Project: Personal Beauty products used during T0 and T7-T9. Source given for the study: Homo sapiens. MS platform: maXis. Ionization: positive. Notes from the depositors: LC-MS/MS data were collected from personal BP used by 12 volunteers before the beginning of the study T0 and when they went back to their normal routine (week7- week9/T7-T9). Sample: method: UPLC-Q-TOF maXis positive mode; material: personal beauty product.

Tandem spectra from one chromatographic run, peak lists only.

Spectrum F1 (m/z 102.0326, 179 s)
79.015 194
84.957 309
88.022 999
97.026 978

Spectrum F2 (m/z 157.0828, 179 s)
97.992 228
116.005 375
119.959 218
125.000 492
138.948 91
139.108 152
140.035 284
146.039 289
157.082 999

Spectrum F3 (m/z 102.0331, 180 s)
79.016 999
79.035 153
79.109 387
83.049 504
88.022 639
97.030 657
102.036 666

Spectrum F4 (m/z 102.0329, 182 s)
79.017 281
83.045 232
84.962 321
88.023 745
90.018 143
97.026 999
99.982 58

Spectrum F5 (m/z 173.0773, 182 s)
109.109 367
114.058 191
131.027 340
131.998 144
140.035 425
156.925 64
156.968 207
173.076 999

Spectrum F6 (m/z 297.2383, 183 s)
80.948 258
93.063 241
95.086 264
143.103 281
177.129 350
235.101 190
257.254 327
275.298 304
295.210 201
297.241 999

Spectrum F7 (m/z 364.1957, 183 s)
89.060 504
167.106 999
167.136 617
173.117 443
176.001 426
248.993 339
250.080 287
256.073 408
275.143 391
283.141 408
301.083 174
305.223 313
322.197 313
327.953 278
337.191 252
341.218 365
356.846 174

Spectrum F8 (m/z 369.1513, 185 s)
177.124 184
185.045 245
214.975 157
232.126 310
236.187 199
243.155 287
257.139 222
285.014 218
298.179 203
303.181 283
321.198 88
326.087 218
329.254 122
331.209 145
338.163 245
352.261 176
363.255 126
369.152 999

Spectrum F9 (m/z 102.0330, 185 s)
79.016 697
88.020 755
89.024 999
97.028 825
100.037 558

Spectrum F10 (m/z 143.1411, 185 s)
83.085 999
84.958 380
121.026 116
125.132 380

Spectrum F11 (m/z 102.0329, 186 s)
79.020 801
79.033 249
79.065 89
85.995 169
88.022 999
90.933 164
97.027 628
100.031 320

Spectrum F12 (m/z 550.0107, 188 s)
197.984 960
245.931 519
290.962 545
351.243 571
362.933 999
367.065 506
378.036 714
403.135 623
427.748 649
489.827 545
497.966 545
526.995 753
527.990 856
531.239 661
531.308 636
531.519 688
532.509 584
548.349 688

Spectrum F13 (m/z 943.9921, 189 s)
233.148 369
244.142 282
271.993 206
273.063 255
374.792 233
443.922 315
678.849 185
678.983 217
687.850 201
786.870 185
813.883 304
825.134 266
864.616 195
868.367 315
876.370 185
897.191 190
916.974 244
943.994 999

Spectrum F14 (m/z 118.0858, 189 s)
87.376 134
92.192 117
93.036 146
107.367 35
113.801 143
118.084 999

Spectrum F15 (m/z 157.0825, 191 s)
111.017 355
136.517 337
157.085 999

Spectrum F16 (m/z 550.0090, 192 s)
115.955 432
133.972 584
219.067 390
227.941 542
279.065 381
311.879 313
313.211 415
328.987 440
337.213 372
381.325 398
441.078 364
442.486 339
503.157 296
506.811 322
526.979 517
527.489 999
528.997 677
548.273 305

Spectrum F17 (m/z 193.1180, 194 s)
131.004 202
131.024 258
147.052 254
151.935 178
153.126 127
160.074 222
162.032 91
184.024 246
193.116 999

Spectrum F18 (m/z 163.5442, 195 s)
101.022 80
105.033 111
105.070 42
109.104 93
112.035 125
129.018 105
139.979 60
141.026 86
143.029 77
146.037 89
147.042 999
147.100 78
148.048 87
151.008 53
151.066 77

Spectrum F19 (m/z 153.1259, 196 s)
74.929 226
93.067 160
95.083 714
101.997 547
109.063 831
111.010 510
115.883 219
115.958 270
117.086 270
119.043 408
129.020 999
134.988 299
138.026 328
143.027 284
144.049 277
147.037 211
153.127 452

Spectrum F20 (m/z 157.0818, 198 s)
82.360 38
82.537 471
121.797 308
125.023 465
157.082 999

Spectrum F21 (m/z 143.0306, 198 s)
84.960 999
102.966 244
125.983 446
129.018 129
133.179 467
141.028 525

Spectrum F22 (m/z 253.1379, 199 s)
118.015 482
161.097 421
193.114 394
193.191 184
194.051 377
230.895 394
233.063 491
253.136 999

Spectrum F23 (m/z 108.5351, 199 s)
86.279 85
86.621 51
86.714 71
90.950 193
93.040 102
95.530 193
97.514 193
98.513 999

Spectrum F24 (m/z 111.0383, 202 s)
80.977 380
87.001 642
88.022 773
93.072 999
93.941 797
96.014 844
97.032 951
98.102 761
99.009 725

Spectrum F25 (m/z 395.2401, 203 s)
133.059 163
177.083 132
192.110 102
195.995 123
209.113 999
209.148 118
210.117 213
211.807 92
257.155 99
272.994 137
299.674 151
327.831 80
329.146 109
337.129 135
339.070 97
373.212 191
377.325 139
379.169 92

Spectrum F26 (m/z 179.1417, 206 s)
96.086 245
105.068 228
110.985 263
119.083 228
121.103 233
122.962 207
123.080 340
124.078 215
129.986 241
133.062 228
135.134 164
140.019 228
151.120 194
161.061 336
161.128 366
162.090 52
162.146 164
179.143 999

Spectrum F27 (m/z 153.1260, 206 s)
95.085 315
97.065 174
102.008 347
102.962 262
107.078 195
108.004 184
109.100 241
111.966 262
119.037 269
125.005 223
134.984 166
135.117 237
153.125 999

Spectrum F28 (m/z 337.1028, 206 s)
95.089 324
111.073 288
125.130 247
133.085 340
140.064 216
155.108 340
171.137 258
191.034 268
192.940 293
203.894 268
209.084 273
226.951 252
271.092 155
279.008 165
296.177 232
297.101 299
334.967 252
337.102 999

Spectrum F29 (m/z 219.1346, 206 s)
84.956 847
93.068 982
174.062 322
202.972 626
214.993 999

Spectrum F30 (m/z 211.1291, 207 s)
84.956 351
113.965 305
123.117 343
131.068 275
143.994 420
153.091 320
164.159 488
169.032 473
169.083 465
169.102 435
170.029 435
194.936 389
194.978 336
195.125 404
208.105 259
211.130 999

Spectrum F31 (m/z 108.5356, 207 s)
81.999 496
89.509 434
98.510 999
98.542 93

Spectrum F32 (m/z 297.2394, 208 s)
189.060 999
190.049 440
202.160 652
208.946 613
227.167 426
250.070 772
257.044 599
257.243 506
257.276 173
258.250 586
261.111 639
273.109 479
277.036 440
279.154 772
279.184 559
287.989 799
295.186 546

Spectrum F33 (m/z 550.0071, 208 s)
191.067 459
238.948 495
261.966 468
278.146 567
319.160 387
331.216 378
337.213 414
341.226 351
349.048 468
355.083 351
397.031 369
490.096 576
525.058 369
525.983 729
526.986 999
527.487 477
532.019 522
538.001 468

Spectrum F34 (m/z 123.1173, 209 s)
83.020 520
86.956 575
88.020 917
97.026 903
100.031 643
106.986 711
111.040 999
123.119 903

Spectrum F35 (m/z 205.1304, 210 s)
107.054 791
113.058 564
128.860 247
141.127 415
143.994 247
146.108 396
147.048 554
147.069 366
162.959 524
186.120 435
189.112 386
195.066 692
205.127 999

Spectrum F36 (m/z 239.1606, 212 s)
98.955 122
113.090 118
163.079 131
178.043 97
178.996 80
186.095 118
197.836 34
197.875 34
197.973 122
219.959 95
220.139 146
235.012 92
239.162 999

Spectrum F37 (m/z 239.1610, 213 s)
107.046 142
151.810 119
167.997 103
181.069 68
205.988 105
219.116 154
223.104 96
239.159 999

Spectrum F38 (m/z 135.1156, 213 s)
91.050 234
93.067 407
107.085 469
117.086 317
122.039 489
135.115 999

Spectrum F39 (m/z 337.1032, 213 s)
157.050 255
168.010 255
181.988 246
193.114 169
194.132 214
258.038 251
260.972 219
277.976 160
295.093 196
295.982 196
313.784 82
337.108 999

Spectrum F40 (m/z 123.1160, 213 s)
79.017 446
88.108 63
91.026 999
97.028 383
100.033 565
100.053 126
109.027 346
111.037 685
120.043 390

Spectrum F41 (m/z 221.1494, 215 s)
92.902 219
163.150 123
181.163 96
184.971 279
196.973 215
202.188 247
221.150 999

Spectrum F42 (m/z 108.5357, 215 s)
87.003 407
89.505 471
96.008 571
97.512 178
98.510 999

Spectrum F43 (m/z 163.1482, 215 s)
81.071 237
84.962 244
95.083 155
104.044 229
107.087 296
126.974 148
131.026 204
139.984 215
140.980 222
143.027 248
145.010 89
147.043 559
147.061 100
148.039 59
163.147 999

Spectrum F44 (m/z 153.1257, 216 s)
97.063 654
98.065 827
102.972 333
111.042 457
112.081 271
117.091 863
126.956 592
129.016 987
132.975 654
135.002 321
135.076 765
135.092 148
135.122 407
138.022 999
143.032 530
153.126 814

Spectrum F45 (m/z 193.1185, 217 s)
83.085 299
128.013 461
131.031 427
132.931 470
135.039 999
153.123 427
174.979 563
176.978 418
190.915 452
193.116 794

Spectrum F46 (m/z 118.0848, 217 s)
105.523 155
118.086 999

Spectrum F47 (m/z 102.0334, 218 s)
79.022 461
88.022 939
97.028 999
100.029 529

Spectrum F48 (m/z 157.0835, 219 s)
81.064 349
97.061 328
138.135 468
139.958 196
157.081 999

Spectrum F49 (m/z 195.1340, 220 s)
89.061 101
90.059 95
100.928 132
111.084 186
111.151 47
114.973 87
121.061 87
133.086 159
135.115 68
150.017 68
154.979 85
155.142 91
159.004 80
159.047 97
179.090 114
195.134 999

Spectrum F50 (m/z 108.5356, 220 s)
87.005 999
96.007 699
97.951 375
105.017 674

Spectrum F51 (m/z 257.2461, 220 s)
99.042 775
105.034 827
115.071 827
141.167 999
143.063 293
187.016 741
192.090 844
197.998 293
217.047 792
239.148 689
241.218 999

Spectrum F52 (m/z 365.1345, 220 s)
103.038 384
151.093 367
193.117 360
195.094 230
195.135 999
195.158 390
229.158 225
251.184 272
258.148 390
293.136 290
303.177 384
304.862 213
307.167 313
319.149 248
331.104 207
331.212 230
358.226 296
365.133 355

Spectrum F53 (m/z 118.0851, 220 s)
82.163 160
105.519 214
118.086 999

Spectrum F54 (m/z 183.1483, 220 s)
99.079 244
113.967 144
125.065 96
125.983 313
141.961 255
151.979 308
155.916 223
156.136 617
156.841 244
157.140 191
159.970 999
161.968 319
164.083 324
164.149 303
167.145 361
178.983 213
180.014 255
183.148 670

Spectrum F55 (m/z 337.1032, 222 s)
82.021 333
111.115 399
133.087 191
165.095 186
167.063 213
177.979 284
193.121 349
198.004 257
206.205 262
218.866 322
223.167 191
227.122 218
235.058 224
291.155 197
314.151 240
315.166 295
321.961 180
337.105 999

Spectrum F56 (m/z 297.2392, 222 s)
82.942 289
101.058 455
125.030 393
175.864 344
178.072 282
195.139 999
234.948 393
239.102 358
239.160 282
239.234 331
256.263 331
257.248 310
258.058 276
259.027 269
274.119 276
275.255 310
279.138 282
297.242 648

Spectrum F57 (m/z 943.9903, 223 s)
305.216 318
349.189 326
365.137 422
370.853 503
384.183 377
417.056 392
489.106 318
515.142 348
623.995 318
631.436 400
632.731 407
636.527 363
637.134 348
724.992 333
772.205 289
837.129 392
911.293 326
943.996 999

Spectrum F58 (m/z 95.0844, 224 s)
75.545 22
80.535 224
85.520 294
93.067 44
93.082 264
95.085 999

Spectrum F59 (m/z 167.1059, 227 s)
84.960 34
91.022 52
98.996 36
109.096 40
113.967 52
124.063 44
125.059 37
136.072 52
138.072 34
139.035 43
143.034 35
147.082 126
148.078 43
151.010 67
155.073 36
156.085 85
164.963 37
167.107 999

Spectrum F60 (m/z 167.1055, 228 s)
84.956 185
111.080 130
113.960 163
124.050 168
126.059 168
127.068 229
128.022 166
128.170 55
132.064 166
132.080 163
138.076 210
144.190 119
145.168 41
147.078 521
150.125 232
152.084 152
157.080 174
167.107 999
